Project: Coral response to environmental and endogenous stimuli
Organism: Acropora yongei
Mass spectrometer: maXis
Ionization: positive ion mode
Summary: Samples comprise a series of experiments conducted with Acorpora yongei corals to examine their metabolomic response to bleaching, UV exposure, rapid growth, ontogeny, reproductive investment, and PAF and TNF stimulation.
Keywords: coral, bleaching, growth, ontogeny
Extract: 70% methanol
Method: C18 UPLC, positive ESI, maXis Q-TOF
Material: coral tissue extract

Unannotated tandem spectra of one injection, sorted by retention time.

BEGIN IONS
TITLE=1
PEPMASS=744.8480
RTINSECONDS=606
200.955 100
336.924 59
226.946 40
404.917 35
201.955 34
386.228 25
270.998 21
135.002 20
470.943 20
106.064 19
END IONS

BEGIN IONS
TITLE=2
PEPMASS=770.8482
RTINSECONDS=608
226.953 100
430.914 47
362.924 44
158.965 30
614.534 15
184.074 14
228.976 14
498.894 14
120.994 14
216.926 14
END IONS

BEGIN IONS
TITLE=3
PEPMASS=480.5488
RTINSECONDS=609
480.551 100
409.251 10
242.294 9
326.182 8
158.963 7
359.152 7
283.273 7
210.946 7
279.099 6
229.268 6
END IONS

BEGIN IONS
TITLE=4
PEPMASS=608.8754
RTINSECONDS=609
200.953 100
268.932 19
265.984 18
110.103 17
135.009 17
274.262 17
338.217 17
540.362 17
336.931 16
549.327 16
END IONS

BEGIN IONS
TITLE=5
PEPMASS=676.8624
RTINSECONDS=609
200.954 100
336.930 59
404.913 21
226.952 20
270.975 18
320.871 17
269.001 16
268.940 15
290.904 15
227.110 15
END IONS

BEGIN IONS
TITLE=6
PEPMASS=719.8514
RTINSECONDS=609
226.952 100
362.925 38
526.810 24
430.900 23
294.935 22
379.925 21
227.956 19
199.149 18
204.046 18
158.966 17
END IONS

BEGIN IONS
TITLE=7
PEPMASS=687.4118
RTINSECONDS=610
687.413 100
158.963 47
226.952 33
434.879 23
239.092 22
685.456 22
672.652 20
509.223 18
528.433 18
249.167 17
END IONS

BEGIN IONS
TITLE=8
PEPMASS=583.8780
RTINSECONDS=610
226.952 100
158.966 31
243.939 28
218.913 23
448.320 19
456.851 18
435.423 18
427.231 17
362.926 16
175.958 16
END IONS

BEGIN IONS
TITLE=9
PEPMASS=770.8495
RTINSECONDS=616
226.953 100
362.923 73
158.961 34
430.914 28
294.937 19
727.737 15
236.929 14
270.975 14
593.011 13
580.305 13
END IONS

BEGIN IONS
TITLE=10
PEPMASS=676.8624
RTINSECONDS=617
200.951 100
336.926 52
270.976 47
226.949 36
268.939 27
379.227 22
617.481 16
174.960 16
339.124 16
388.966 16
END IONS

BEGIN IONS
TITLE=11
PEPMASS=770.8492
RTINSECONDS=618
226.952 100
294.938 26
158.964 24
362.926 20
430.914 18
566.891 16
429.243 12
599.855 12
337.202 12
729.832 12
END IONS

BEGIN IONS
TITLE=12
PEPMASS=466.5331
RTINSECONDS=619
466.534 100
123.947 15
135.007 13
439.864 13
175.955 12
234.126 12
331.222 12
158.960 12
242.290 12
464.323 12
END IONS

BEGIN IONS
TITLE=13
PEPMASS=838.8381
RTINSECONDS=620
226.954 100
362.929 55
430.912 45
294.939 39
498.893 29
431.921 21
158.969 19
399.065 19
505.205 19
218.924 18
END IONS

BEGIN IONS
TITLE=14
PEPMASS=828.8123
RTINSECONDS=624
226.953 100
420.892 26
422.884 24
362.922 24
421.894 23
352.888 22
200.953 21
184.071 20
336.930 17
600.812 14
END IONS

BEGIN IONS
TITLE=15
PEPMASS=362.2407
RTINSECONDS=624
362.243 100
158.962 32
90.976 26
179.139 20
226.950 20
303.191 13
240.071 11
109.063 11
241.065 9
293.147 9
END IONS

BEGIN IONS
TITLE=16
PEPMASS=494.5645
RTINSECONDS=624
494.563 100
492.551 29
158.964 15
408.782 10
274.924 9
444.823 9
357.150 9
371.170 9
432.469 9
163.033 9
END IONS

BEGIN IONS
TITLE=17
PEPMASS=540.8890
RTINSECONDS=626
200.952 100
158.962 19
193.086 18
153.010 17
203.059 17
539.259 15
129.990 15
441.313 15
332.146 15
387.284 14
END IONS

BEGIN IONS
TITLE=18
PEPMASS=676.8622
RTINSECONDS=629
200.953 100
336.931 39
268.935 27
226.955 26
404.925 24
514.892 13
182.894 13
207.873 13
259.936 12
243.944 11
END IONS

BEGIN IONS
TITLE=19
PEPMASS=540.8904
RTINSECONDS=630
200.954 100
336.931 20
158.966 19
539.256 15
216.918 12
407.272 12
135.005 12
252.884 11
539.312 11
204.028 11
END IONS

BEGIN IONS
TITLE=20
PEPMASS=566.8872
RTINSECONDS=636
226.953 100
158.965 64
523.216 14
228.962 13
525.241 13
437.227 11
310.313 11
313.202 11
564.345 11
564.609 10
END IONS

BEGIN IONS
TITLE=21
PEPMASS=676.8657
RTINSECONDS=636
200.953 100
336.929 79
226.950 35
404.914 27
157.147 18
132.989 17
335.058 17
227.094 16
499.363 16
467.121 16
END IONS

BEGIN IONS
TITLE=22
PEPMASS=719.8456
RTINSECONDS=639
226.952 100
158.962 34
311.929 28
200.953 25
378.915 25
451.239 21
310.935 20
547.260 18
379.919 18
244.977 17
END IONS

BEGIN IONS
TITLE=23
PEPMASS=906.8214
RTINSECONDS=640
430.914 100
566.904 42
362.929 37
226.950 29
702.861 29
498.899 22
634.884 19
746.725 19
404.904 19
312.986 18
END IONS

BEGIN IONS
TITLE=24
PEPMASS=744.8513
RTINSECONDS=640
200.952 100
226.946 60
336.926 56
404.916 50
158.964 33
352.894 21
472.900 20
229.089 19
288.988 18
385.235 18
END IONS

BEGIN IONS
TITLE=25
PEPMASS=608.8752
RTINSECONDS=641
200.953 100
158.962 30
226.955 23
270.976 17
268.955 17
135.003 14
224.084 13
320.855 13
336.927 13
339.084 13
END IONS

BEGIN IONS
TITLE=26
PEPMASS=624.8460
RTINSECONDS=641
226.948 100
216.925 62
218.919 52
158.964 49
200.955 45
285.145 23
354.891 22
341.368 22
336.928 21
421.920 20
END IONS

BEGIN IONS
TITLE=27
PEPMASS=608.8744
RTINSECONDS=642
200.954 100
270.978 20
268.939 19
226.955 18
336.922 16
139.914 14
337.953 12
217.928 12
123.080 12
139.067 11
END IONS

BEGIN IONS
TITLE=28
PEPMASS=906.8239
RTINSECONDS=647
226.953 100
294.946 49
498.903 49
430.922 46
566.888 31
362.927 27
260.045 20
174.943 18
463.216 18
433.859 17
END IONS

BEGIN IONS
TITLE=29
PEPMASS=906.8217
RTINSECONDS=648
430.915 100
362.929 67
226.951 60
566.886 31
498.897 31
294.937 19
617.462 16
723.904 16
684.844 16
900.820 16
END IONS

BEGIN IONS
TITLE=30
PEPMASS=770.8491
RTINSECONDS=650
226.950 100
430.914 47
362.924 41
294.940 29
227.020 14
278.968 13
116.077 11
462.880 11
505.863 11
767.646 11
END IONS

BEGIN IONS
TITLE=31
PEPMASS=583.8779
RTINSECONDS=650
226.951 100
107.967 69
243.941 62
581.324 25
158.965 24
557.307 23
174.934 20
160.969 19
327.225 18
581.410 17
END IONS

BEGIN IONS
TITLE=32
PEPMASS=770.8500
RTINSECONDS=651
226.953 100
430.911 41
362.926 34
294.940 26
158.964 20
137.866 12
249.104 10
281.104 10
180.143 10
564.119 9
END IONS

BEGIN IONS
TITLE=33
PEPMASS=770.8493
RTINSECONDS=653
226.952 100
362.928 42
430.914 29
294.939 21
158.965 20
227.958 17
498.884 13
489.894 10
135.007 10
200.954 9
END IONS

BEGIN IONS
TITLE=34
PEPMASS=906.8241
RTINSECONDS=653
430.915 100
362.926 39
158.965 38
226.953 38
498.900 35
431.922 22
363.931 21
243.942 19
566.886 17
216.927 17
END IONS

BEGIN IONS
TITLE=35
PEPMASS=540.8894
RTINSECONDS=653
200.954 100
336.927 40
226.953 33
539.248 22
253.885 19
270.988 18
136.003 16
271.980 16
403.091 16
265.206 15
END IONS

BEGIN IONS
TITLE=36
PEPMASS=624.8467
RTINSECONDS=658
226.950 100
336.932 50
158.963 45
472.896 28
352.897 26
216.926 25
420.887 24
362.927 19
270.970 17
286.916 17
END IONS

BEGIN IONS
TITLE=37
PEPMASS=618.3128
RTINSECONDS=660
521.223 100
333.071 41
522.228 41
523.218 38
334.069 24
315.059 21
226.950 18
335.068 14
340.358 11
317.057 11
END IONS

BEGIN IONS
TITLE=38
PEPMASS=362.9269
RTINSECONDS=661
158.964 100
226.952 71
240.052 48
113.017 40
232.056 40
122.097 34
230.059 32
234.112 29
347.188 29
123.118 25
END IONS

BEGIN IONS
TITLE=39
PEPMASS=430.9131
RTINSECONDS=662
158.965 100
226.954 25
90.977 23
237.115 14
429.314 14
312.297 12
374.239 10
362.252 10
227.957 9
284.045 9
END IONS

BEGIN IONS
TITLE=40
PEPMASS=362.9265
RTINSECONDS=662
158.965 100
240.059 61
347.188 61
346.199 58
232.069 54
159.964 53
133.081 51
305.154 49
226.949 48
361.215 47
END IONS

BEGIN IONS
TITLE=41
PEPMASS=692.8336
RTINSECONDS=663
226.953 100
216.922 49
200.957 44
353.919 32
294.939 31
158.967 18
221.110 17
227.948 17
284.910 17
228.952 17
END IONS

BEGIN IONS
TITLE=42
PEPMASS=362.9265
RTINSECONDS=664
158.967 100
232.052 50
90.975 45
347.169 36
226.947 34
361.206 31
350.074 30
135.081 28
303.265 27
147.116 27
END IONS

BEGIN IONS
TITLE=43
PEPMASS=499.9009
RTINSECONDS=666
158.965 100
226.953 27
496.582 10
159.972 9
363.307 9
90.976 9
298.909 9
294.938 8
161.019 7
263.144 7
END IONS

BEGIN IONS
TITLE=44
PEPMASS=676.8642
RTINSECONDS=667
200.952 100
226.953 36
336.927 32
201.960 14
270.978 14
404.900 13
129.987 11
422.892 11
135.002 11
403.172 10
END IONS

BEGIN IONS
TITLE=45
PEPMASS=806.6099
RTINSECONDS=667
806.605 100
430.909 40
226.952 36
158.967 19
600.508 16
240.064 16
504.837 15
160.966 15
162.997 14
354.904 14
END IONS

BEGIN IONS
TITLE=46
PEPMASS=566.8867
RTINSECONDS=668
226.952 100
158.965 75
294.935 13
245.744 10
90.983 9
362.917 8
395.205 7
365.195 7
161.019 7
227.956 7
END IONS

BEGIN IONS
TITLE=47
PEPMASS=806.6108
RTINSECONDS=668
226.951 100
806.613 59
430.910 40
336.929 25
294.936 21
465.861 18
363.258 17
90.976 16
265.960 16
260.934 15
END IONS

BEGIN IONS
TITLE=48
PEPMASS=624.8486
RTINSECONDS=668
226.950 100
216.923 52
200.954 46
158.963 41
354.900 20
353.018 19
218.925 18
150.927 18
410.858 16
160.966 15
END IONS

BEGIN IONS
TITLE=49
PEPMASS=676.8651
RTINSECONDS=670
200.956 100
336.929 71
226.955 31
362.935 21
404.943 17
227.955 14
269.965 14
530.869 13
129.993 13
379.148 13
END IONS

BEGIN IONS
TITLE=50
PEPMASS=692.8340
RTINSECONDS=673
226.951 100
200.958 55
216.923 46
201.952 26
294.940 25
352.895 22
158.964 21
329.247 21
218.931 20
232.940 18
END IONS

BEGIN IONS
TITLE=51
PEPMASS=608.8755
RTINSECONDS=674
200.951 100
226.953 27
158.962 27
336.931 18
268.948 17
576.873 16
405.337 15
216.922 15
442.881 15
321.022 15
END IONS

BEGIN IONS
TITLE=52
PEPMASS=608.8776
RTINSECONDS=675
200.952 100
226.949 36
336.925 28
379.922 10
412.902 10
132.986 9
270.980 9
135.001 9
158.969 8
227.965 8
END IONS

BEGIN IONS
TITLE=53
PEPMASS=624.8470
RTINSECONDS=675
226.952 100
216.923 66
200.954 51
218.919 42
158.965 33
193.095 22
621.406 20
140.961 18
294.939 17
336.917 16
END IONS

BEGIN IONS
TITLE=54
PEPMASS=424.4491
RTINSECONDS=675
424.449 100
357.148 19
203.020 15
320.378 15
407.272 14
385.236 14
366.132 13
317.205 13
356.215 13
287.128 13
END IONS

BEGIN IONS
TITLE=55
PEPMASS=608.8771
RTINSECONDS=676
200.955 100
226.951 34
336.931 33
270.979 16
268.942 15
606.436 13
237.145 13
447.759 13
257.079 13
265.965 13
END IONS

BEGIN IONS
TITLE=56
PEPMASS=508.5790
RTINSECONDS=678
508.581 100
371.153 22
271.313 16
267.062 15
193.081 14
259.913 14
438.304 14
135.002 14
394.319 14
321.240 13
END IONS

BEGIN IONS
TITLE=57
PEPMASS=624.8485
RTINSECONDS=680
226.952 100
200.953 29
524.865 20
273.149 18
336.926 17
294.946 16
216.925 15
362.925 15
158.966 15
218.925 15
END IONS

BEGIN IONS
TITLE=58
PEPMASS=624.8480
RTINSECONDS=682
226.952 100
200.953 30
216.927 21
201.959 20
352.888 18
158.965 18
207.104 17
285.041 17
399.128 17
349.160 16
END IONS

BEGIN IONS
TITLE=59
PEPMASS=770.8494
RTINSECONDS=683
226.954 100
362.932 63
430.911 28
294.946 26
336.933 18
498.907 16
275.206 15
158.967 14
634.859 12
295.091 12
END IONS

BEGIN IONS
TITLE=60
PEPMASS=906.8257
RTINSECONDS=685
430.916 100
362.931 49
226.955 39
498.906 37
567.891 33
294.947 30
566.885 30
703.883 16
436.208 16
158.966 15
END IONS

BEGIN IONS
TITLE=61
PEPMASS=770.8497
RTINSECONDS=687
226.952 100
362.927 54
294.944 51
430.912 45
158.964 15
498.909 13
352.897 11
173.081 11
284.913 10
413.258 10
END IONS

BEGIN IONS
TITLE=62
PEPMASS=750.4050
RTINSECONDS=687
709.377 100
710.381 72
711.381 45
226.952 14
216.926 13
158.966 12
712.374 9
338.974 9
713.385 8
270.989 7
END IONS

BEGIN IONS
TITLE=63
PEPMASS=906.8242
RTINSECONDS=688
430.913 100
362.928 64
226.953 62
498.900 50
158.966 35
566.887 20
294.946 15
218.928 14
499.892 13
462.859 12
END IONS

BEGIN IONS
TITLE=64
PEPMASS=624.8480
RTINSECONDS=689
226.954 100
420.882 47
362.926 39
354.900 29
352.897 28
322.148 24
158.964 22
268.946 22
283.978 22
353.915 22
END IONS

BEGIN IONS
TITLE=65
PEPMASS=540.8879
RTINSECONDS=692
200.953 100
158.964 20
201.956 16
161.025 13
420.865 13
123.082 13
197.973 13
237.108 13
226.950 13
266.954 12
END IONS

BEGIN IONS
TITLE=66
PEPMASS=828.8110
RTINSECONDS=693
226.953 100
425.142 26
490.860 26
508.027 23
294.938 22
488.874 22
603.924 20
216.924 19
243.944 19
200.956 18
END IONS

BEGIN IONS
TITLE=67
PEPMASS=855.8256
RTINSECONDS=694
226.951 100
336.929 53
430.920 37
447.906 36
158.962 29
853.803 27
294.942 24
446.900 23
391.177 22
378.922 21
END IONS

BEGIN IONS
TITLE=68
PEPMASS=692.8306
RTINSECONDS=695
226.952 100
336.928 50
216.924 36
352.892 33
200.957 30
272.978 27
404.911 26
690.504 25
404.947 23
259.176 22
END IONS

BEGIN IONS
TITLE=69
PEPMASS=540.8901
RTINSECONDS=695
200.953 100
158.964 28
226.955 22
135.008 16
297.176 14
307.125 12
283.327 12
352.231 12
129.988 11
270.986 11
END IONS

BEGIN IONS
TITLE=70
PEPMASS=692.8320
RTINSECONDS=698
226.953 100
200.951 43
216.922 38
218.919 32
336.928 28
449.113 21
135.004 20
354.900 20
353.927 19
230.927 19
END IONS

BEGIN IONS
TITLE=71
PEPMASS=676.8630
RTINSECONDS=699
336.927 100
200.947 61
226.951 61
404.916 47
362.914 45
472.894 34
270.979 33
158.967 33
265.968 32
135.004 21
END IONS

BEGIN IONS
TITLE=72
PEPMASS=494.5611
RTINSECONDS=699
494.563 100
408.793 8
135.000 7
216.926 7
242.281 7
162.023 7
191.076 6
357.139 6
293.178 6
316.797 6
END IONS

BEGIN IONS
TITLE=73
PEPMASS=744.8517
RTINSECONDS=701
336.928 100
200.953 70
226.954 51
201.956 18
675.589 18
393.239 17
582.863 17
514.916 16
158.963 15
540.894 15
END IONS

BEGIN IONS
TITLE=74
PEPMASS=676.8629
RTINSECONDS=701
200.954 100
336.929 40
201.954 21
404.914 21
144.933 14
197.985 14
226.949 14
583.873 14
674.513 13
158.966 13
END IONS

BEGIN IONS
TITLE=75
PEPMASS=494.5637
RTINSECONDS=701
494.567 100
226.950 17
167.012 11
158.965 11
170.874 10
393.141 10
261.112 9
222.174 9
313.887 9
150.127 9
END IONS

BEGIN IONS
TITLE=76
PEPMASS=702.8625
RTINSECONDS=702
226.954 100
294.940 19
158.964 12
362.929 11
363.933 8
216.120 6
430.960 6
430.908 6
176.976 5
337.923 5
END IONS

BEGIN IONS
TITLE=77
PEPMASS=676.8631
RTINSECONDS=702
404.920 100
336.929 68
200.951 50
270.978 48
472.906 38
226.953 37
158.965 32
405.925 23
338.930 21
288.994 21
END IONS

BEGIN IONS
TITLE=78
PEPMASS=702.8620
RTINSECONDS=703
226.953 100
294.938 41
158.964 35
362.926 25
363.936 11
159.977 8
227.959 7
430.915 7
225.786 6
226.998 6
END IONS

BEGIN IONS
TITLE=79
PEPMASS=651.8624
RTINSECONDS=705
226.952 100
243.934 27
158.964 21
174.951 17
310.902 16
310.930 15
421.253 15
336.928 14
378.910 14
383.148 14
END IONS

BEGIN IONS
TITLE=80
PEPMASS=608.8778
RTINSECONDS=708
200.953 100
226.952 25
135.001 20
270.979 17
336.928 15
308.193 15
201.954 14
265.971 14
548.347 14
400.274 13
END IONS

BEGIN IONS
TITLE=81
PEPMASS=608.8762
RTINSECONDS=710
200.953 100
158.966 17
226.949 17
135.004 16
270.989 12
129.990 11
209.076 11
354.355 11
606.416 9
268.981 8
END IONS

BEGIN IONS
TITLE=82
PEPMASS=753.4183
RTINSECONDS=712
685.435 100
686.441 78
687.450 33
226.948 31
709.372 31
216.925 28
712.397 25
336.921 23
394.889 20
711.398 20
END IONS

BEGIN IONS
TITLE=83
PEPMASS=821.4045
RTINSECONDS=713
685.436 100
686.437 43
226.952 19
687.433 12
162.125 8
666.954 8
566.947 7
164.105 7
200.953 7
362.917 7
END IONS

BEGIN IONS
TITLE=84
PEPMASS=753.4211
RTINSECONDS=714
685.433 100
686.436 44
687.444 13
226.950 13
709.385 11
430.936 8
711.383 8
354.902 7
686.519 7
148.039 7
END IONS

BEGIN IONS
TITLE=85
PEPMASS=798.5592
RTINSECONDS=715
136.112 100
226.950 30
137.117 24
685.441 20
158.965 13
208.892 11
294.947 10
121.086 10
200.948 9
310.927 9
END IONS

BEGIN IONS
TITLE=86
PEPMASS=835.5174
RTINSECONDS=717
226.951 100
430.912 79
362.924 50
173.079 49
158.964 36
294.940 35
498.900 34
437.167 18
253.095 17
499.308 17
END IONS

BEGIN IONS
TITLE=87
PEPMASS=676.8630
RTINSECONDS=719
200.952 100
336.924 68
226.954 49
122.062 17
243.940 17
254.208 17
430.923 16
575.494 15
265.253 15
272.048 15
END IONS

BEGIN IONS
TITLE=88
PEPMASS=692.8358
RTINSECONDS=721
226.950 100
216.922 42
420.881 27
362.926 21
336.927 17
352.225 17
473.242 16
352.894 16
282.964 15
294.935 15
END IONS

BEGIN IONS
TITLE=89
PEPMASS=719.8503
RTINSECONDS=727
226.953 100
294.938 29
200.956 28
379.910 26
310.926 23
472.907 22
600.843 20
362.943 17
205.167 17
220.143 16
END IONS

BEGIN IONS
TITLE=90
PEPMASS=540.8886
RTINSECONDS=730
200.952 100
226.953 32
294.939 15
243.941 14
132.986 14
135.007 13
451.882 12
539.317 12
227.016 12
352.259 12
END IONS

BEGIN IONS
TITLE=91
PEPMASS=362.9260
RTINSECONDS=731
158.963 100
123.038 38
90.975 36
210.064 22
261.181 22
255.078 22
179.142 19
123.073 19
227.034 18
230.063 17
END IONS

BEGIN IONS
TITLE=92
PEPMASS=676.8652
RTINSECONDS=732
200.952 100
265.965 21
336.927 17
158.963 15
404.921 15
294.923 13
268.941 12
287.110 12
239.969 12
430.919 12
END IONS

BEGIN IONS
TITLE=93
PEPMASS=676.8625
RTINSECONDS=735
336.926 100
472.902 70
200.959 60
404.915 56
226.952 30
270.979 26
294.935 25
502.892 22
447.903 20
474.941 20
END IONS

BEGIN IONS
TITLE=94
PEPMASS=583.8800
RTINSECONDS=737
226.950 100
243.941 31
158.963 30
230.927 20
249.156 18
207.103 16
227.955 16
347.142 16
324.214 16
140.958 15
END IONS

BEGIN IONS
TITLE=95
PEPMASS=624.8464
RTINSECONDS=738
216.922 100
226.952 80
158.964 54
200.954 46
218.918 27
129.990 23
285.931 19
336.915 18
268.938 15
219.101 14
END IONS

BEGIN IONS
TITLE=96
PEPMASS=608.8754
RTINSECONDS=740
336.926 100
200.950 80
337.944 21
404.914 20
270.979 16
226.951 15
472.910 14
393.308 12
475.285 12
237.163 11
END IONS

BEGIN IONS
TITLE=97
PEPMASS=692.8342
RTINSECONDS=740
226.954 100
488.877 43
354.875 32
557.890 31
294.938 29
362.944 28
352.913 26
423.053 26
464.899 25
352.897 25
END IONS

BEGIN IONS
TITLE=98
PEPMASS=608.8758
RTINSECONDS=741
200.954 100
226.953 24
158.966 20
336.931 18
216.927 17
265.955 16
227.965 12
201.958 11
258.043 10
268.975 10
END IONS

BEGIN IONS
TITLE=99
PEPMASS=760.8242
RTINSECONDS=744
226.953 100
216.923 58
362.928 40
352.895 35
158.965 34
200.955 31
336.926 28
404.906 27
354.891 25
422.872 22
END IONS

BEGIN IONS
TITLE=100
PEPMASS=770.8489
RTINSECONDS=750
226.951 100
362.926 80
158.962 30
430.913 28
294.938 23
420.877 13
363.928 13
498.910 12
265.140 10
472.910 10
END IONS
